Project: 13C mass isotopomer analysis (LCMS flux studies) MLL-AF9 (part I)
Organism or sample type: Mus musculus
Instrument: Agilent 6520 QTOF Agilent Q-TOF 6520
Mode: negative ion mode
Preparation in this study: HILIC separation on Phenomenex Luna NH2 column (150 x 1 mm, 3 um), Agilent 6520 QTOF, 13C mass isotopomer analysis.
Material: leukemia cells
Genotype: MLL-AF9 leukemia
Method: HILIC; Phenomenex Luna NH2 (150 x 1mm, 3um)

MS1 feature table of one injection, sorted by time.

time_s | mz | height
204 | 778.538 | 1.4e3
204 | 195.138 | 1.3e3
205 | 555.273 | 5.6e3
205 | 729.560 | 1.2e3
206 | 256.058 | 5.0e3
206 | 401.320 | 3.5e3
206 | 258.061 | 2.0e3
206 | 531.275 | 1.5e3
206 | 662.481 | 1.5e3
207 | 819.626 | 2.2e3
207 | 792.560 | 2.1e3
207 | 703.540 | 1.9e3
207 | 447.135 | 1.9e3
207 | 167.037 | 1.6e3
207 | 245.043 | 1.3e3
207 | 813.541 | 1.2e3
208 | 533.288 | 2.0e3
209 | 353.048 | 5.1e3
209 | 733.518 | 4.4e3
210 | 228.204 | 5.1e3
210 | 760.531 | 3.4e3
210 | 485.280 | 1.2e3
211 | 825.576 | 2.7e3
211 | 799.533 | 1.9e3
211 | 193.054 | 1.7e3
211 | 706.506 | 1.6e3
211 | 218.031 | 1.4e3
211 | 513.306 | 1.4e3
212 | 820.614 | 2.5e3
212 | 848.628 | 2.1e3
212 | 831.287 | 1.2e3
213 | 213.185 | 5.7e3
213 | 732.515 | 3.7e3
214 | 785.534 | 1.5e3
214 | 864.561 | 1.2e3
215 | 763.530 | 5.7e3
215 | 723.513 | 2.1e3
215 | 463.352 | 1.9e3
215 | 834.589 | 1.2e3
216 | 824.572 | 5.7e3
217 | 796.516 | 2.8e3
217 | 335.233 | 1.8e3
217 | 388.826 | 1.6e3
217 | 689.496 | 1.6e3
217 | 395.093 | 1.6e3
217 | 89.024 | 1.4e3
217 | 275.055 | 1.2e3
218 | 295.155 | 1.5e3
218 | 687.609 | 1.4e3
219 | 299.257 | 5.7e3
219 | 714.496 | 5.0e3
219 | 838.555 | 3.4e3
219 | 445.131 | 2.0e3
219 | 269.215 | 1.4e3
220 | 216.035 | 3.0e3
220 | 687.600 | 1.4e3
221 | 715.486 | 2.2e3
221 | 130.993 | 1.2e3
221 | 179.054 | 1.2e3
222 | 758.531 | 3.7e3
222 | 688.492 | 3.5e3
222 | 271.150 | 1.5e3
224 | 309.171 | 4.6e3
224 | 321.074 | 3.0e3
224 | 455.238 | 1.6e3
224 | 516.154 | 1.4e3
225 | 369.238 | 1.3e3
226 | 693.469 | 4.4e3
226 | 824.550 | 3.9e3
227 | 299.199 | 1.5e3
227 | 817.525 | 1.2e3
228 | 334.082 | 3.7e3
228 | 358.130 | 1.6e3
228 | 812.525 | 1.2e3
229 | 715.502 | 2.1e3
229 | 839.558 | 1.9e3
229 | 188.045 | 1.3e3
230 | 185.153 | 3.8e3
230 | 901.544 | 2.5e3
230 | 780.523 | 2.4e3
230 | 310.162 | 1.6e3
230 | 329.153 | 1.5e3
231 | 336.080 | 1.5e3
232 | 814.540 | 5.2e3
232 | 749.524 | 3.7e3
232 | 722.505 | 3.0e3
232 | 132.091 | 1.6e3
233 | 702.553 | 2.2e3
233 | 630.386 | 2.0e3
233 | 864.545 | 1.7e3
233 | 781.526 | 1.3e3
233 | 902.546 | 1.3e3
233 | 390.305 | 1.2e3
234 | 716.517 | 1.5e3
234 | 875.526 | 1.4e3
234 | 151.039 | 1.3e3
234 | 323.072 | 1.2e3
235 | 168.065 | 3.0e3
235 | 212.087 | 1.5e3
235 | 465.342 | 1.5e3
235 | 310.158 | 1.4e3
235 | 136.016 | 1.3e3
235 | 151.041 | 1.2e3
236 | 267.160 | 3.8e3
236 | 284.090 | 2.8e3
236 | 701.546 | 2.3e3
236 | 187.131 | 1.6e3
236 | 441.326 | 1.5e3
237 | 365.116 | 1.7e3
237 | 878.547 | 1.4e3
237 | 223.026 | 1.3e3
237 | 849.528 | 1.3e3
238 | 659.538 | 3.4e3
238 | 815.535 | 2.7e3
238 | 769.524 | 2.4e3
238 | 864.557 | 1.6e3
238 | 287.095 | 1.2e3
239 | 236.173 | 1.6e3
239 | 223.169 | 1.5e3
240 | 851.529 | 2.7e3
240 | 877.543 | 2.7e3
240 | 839.550 | 1.5e3
240 | 313.236 | 1.3e3
242 | 389.301 | 3.3e3
242 | 674.513 | 1.8e3
242 | 271.150 | 1.7e3
242 | 553.189 | 1.4e3
243 | 271.226 | 4.0e3
243 | 463.347 | 2.9e3
243 | 275.056 | 1.5e3
243 | 253.143 | 1.5e3
244 | 815.551 | 2.6e3
245 | 427.319 | 1.4e3
246 | 138.019 | 2.2e3
246 | 487.399 | 1.9e3
246 | 852.532 | 1.8e3
246 | 393.365 | 1.6e3
246 | 401.049 | 1.4e3
246 | 680.606 | 1.3e3
247 | 706.633 | 2.6e3
247 | 692.652 | 1.9e3
247 | 756.522 | 1.2e3
248 | 741.509 | 2.0e3
248 | 124.991 | 1.5e3
249 | 799.548 | 3.6e3
249 | 661.198 | 1.4e3
249 | 194.068 | 1.4e3
250 | 253.140 | 1.4e3
250 | 720.218 | 1.3e3
250 | 675.513 | 1.3e3
250 | 515.279 | 1.2e3
251 | 690.635 | 1.6e3
252 | 716.523 | 1.5e3
252 | 451.166 | 1.2e3
253 | 602.232 | 1.3e3
253 | 703.535 | 1.2e3
254 | 479.172 | 5.7e3
254 | 173.117 | 2.5e3
254 | 388.822 | 1.6e3
254 | 707.636 | 1.2e3
255 | 660.541 | 1.7e3
255 | 221.080 | 1.4e3
256 | 93.034 | 1.3e3
257 | 793.307 | 2.2e3
257 | 243.193 | 1.8e3
257 | 221.082 | 1.6e3
257 | 347.093 | 1.4e3
257 | 419.085 | 1.3e3
258 | 739.506 | 4.7e3
258 | 526.145 | 3.6e3
258 | 211.079 | 2.2e3
258 | 702.551 | 2.1e3
258 | 842.532 | 1.3e3
259 | 467.153 | 4.1e3
259 | 660.201 | 2.1e3
259 | 769.554 | 1.6e3
259 | 390.819 | 1.4e3
259 | 687.571 | 1.4e3
259 | 602.234 | 1.3e3
260 | 879.559 | 3.8e3
260 | 166.030 | 1.6e3
260 | 451.163 | 1.5e3
260 | 213.147 | 1.3e3
261 | 805.488 | 5.0e3
261 | 359.116 | 4.4e3
261 | 903.558 | 1.9e3
261 | 621.288 | 1.7e3
261 | 855.506 | 1.7e3
261 | 742.533 | 1.5e3
261 | 733.513 | 1.4e3
261 | 223.028 | 1.4e3
262 | 527.143 | 1.9e3
262 | 817.530 | 1.7e3
262 | 818.620 | 1.6e3
262 | 759.530 | 1.2e3
262 | 853.541 | 1.2e3
262 | 794.543 | 1.2e3
263 | 468.160 | 1.4e3
263 | 703.543 | 1.3e3
264 | 601.232 | 4.0e3
